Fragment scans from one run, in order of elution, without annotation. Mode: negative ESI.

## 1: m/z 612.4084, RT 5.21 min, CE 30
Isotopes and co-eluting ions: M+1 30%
612.4089; 999 | 612.3265; 357

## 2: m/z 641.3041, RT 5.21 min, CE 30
641.3021; 999 | 597.2937; 297

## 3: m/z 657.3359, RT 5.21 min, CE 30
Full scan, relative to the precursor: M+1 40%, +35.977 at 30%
613.3192; 999 | 613.2592; 91

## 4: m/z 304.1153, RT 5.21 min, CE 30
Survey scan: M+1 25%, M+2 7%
142.9885; 999 | 170.0948; 363 | 158.0906; 350

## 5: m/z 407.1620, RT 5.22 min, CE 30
285.0253; 999 | 170.9925; 663 | 153.0699; 418 | 388.9996; 167

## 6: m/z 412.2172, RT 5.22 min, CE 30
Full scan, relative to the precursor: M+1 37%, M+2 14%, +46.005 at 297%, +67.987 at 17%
184.0724; 999 | 61.9895; 348

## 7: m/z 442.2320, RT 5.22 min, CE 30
398.2145; 999 | 398.3141; 832 | 145.0980; 553 | 213.1308; 122

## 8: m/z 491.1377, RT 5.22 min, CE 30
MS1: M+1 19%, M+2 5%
61.9898; 999

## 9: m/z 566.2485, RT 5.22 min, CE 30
522.2110; 999 | 516.2043; 397

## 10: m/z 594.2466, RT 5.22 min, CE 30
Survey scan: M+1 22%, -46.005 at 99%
594.2523; 999 | 564.2247; 237

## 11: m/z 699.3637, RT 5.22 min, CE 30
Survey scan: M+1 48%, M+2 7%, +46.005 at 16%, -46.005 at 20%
699.3610; 999 | 655.3680; 207

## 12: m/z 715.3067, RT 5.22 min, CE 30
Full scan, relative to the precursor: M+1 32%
715.3075; 999 | 651.3631; 134

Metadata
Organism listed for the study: Galaxea fascicularis, Clavularia inflata
Instrument: ABI Sciex 6600 TripleTOF
Time: 72 h
Treatment: control (27 °C)
Material: whole coral holobiont
Method: HILIC, negative mode
Sample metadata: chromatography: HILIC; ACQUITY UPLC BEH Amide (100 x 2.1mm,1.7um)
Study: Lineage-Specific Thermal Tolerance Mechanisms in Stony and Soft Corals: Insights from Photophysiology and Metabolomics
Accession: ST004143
